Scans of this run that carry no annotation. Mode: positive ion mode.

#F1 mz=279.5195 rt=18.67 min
strong (>30%): 107.1459 121.1595 131.0916 135.1120 149.0283 177.0923 207.1556 208.1475 209.1422 219.0046 220.0334 236.8497 258.9819 261.0514 276.9548 277.8102
medium (5-30%): 119.1418 145.1911 180.9826 190.0219 191.1605 215.0737 232.1279 255.8314 260.7150 261.9982 265.1381 276.0414

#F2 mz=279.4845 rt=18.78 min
strong (>30%): 135.0746 173.0248 177.0116 179.9792 208.0269 219.0105 254.7341 255.7925 257.9620 260.0530 260.8040 275.9237 277.8709
medium (5-30%): 131.1281 164.1157 167.0181 191.1015 205.1059 208.9548 220.0580 236.8245 252.8749 257.0346 258.8008 275.2445 276.9565 277.1467

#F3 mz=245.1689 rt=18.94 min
strong (>30%): 172.9797
medium (5-30%): 120.0663 170.9669 184.0056 185.0011 189.1074 198.0319 202.0069 202.9883 217.1401 219.8812 221.8855 224.8766
weak (<5%): 226.1228 227.9167

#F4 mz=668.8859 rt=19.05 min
strong (>30%): 210.1237 228.1328
medium (5-30%): 196.1171 211.1943 214.1143 328.1843 428.3856 429.0079 441.2517 442.2685 455.2065 555.2367 556.2737 638.5140 639.8607 640.4395 641.2581 646.9914 650.5222
weak (<5%): 200.1519 644.0977

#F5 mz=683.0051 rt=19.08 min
strong (>30%): 210.1021 228.1178
medium (5-30%): 211.1690 455.2726 569.2629 570.2194 571.3583 635.0251 654.3010 656.1523
weak (<5%): 199.9931 200.1564 224.1260 229.1940 621.3033 643.5847 653.4600 663.1594

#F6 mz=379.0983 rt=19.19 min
strong (>30%): 159.1337 253.1721 295.2310 309.2105
medium (5-30%): 131.0876 133.1670 145.1059 157.1100 171.1078 185.1172 197.1652 199.1467 211.1029 213.1878 229.2020 237.2101 239.0436 241.1631 251.1455 254.1720 267.1635 269.1798 281.2107 293.1717 307.2233 310.2818 321.1333 334.1670

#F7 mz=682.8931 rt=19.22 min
strong (>30%): 210.1593 228.0996
medium (5-30%): 211.1685 455.3086 473.1068 555.2095 569.2071 570.2360 627.2260 635.4708 654.3947 659.1819
weak (<5%): 216.1156 361.2093 426.8197 555.8113

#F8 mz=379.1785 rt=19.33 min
strong (>30%): 145.0125 157.1007 159.1156 171.1345 211.1005 251.1617 253.1579 267.1805 295.2654 309.2519
medium (5-30%): 172.0661 185.0428 197.1674 199.1231 213.1297 215.1378 225.0774 227.1382 229.1697 239.1080 252.1602 255.1718 281.1948 283.1830 293.2177 296.2588 323.2731 370.2410

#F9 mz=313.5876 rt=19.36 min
strong (>30%): 212.0840 226.9281 230.1779 239.0525 253.9905 272.7411 277.2138 281.0847 283.7395 287.8026 292.3368 293.1548 293.9273 295.0525 295.8726 311.9279
medium (5-30%): 121.0814 178.8920 228.0208 287.1047 292.8958 296.9541 299.8061

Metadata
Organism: Fungi
MS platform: amaZon X
Preparation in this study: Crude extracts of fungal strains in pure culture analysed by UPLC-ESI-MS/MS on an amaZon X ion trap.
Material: crude extract of pure fungal culture
Setting: root endosphere isolate
Method: UPLC-ESI-MS/MS, amaZon X
Title: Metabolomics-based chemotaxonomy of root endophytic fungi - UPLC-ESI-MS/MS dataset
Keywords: Endophytes, Fungi
MassIVE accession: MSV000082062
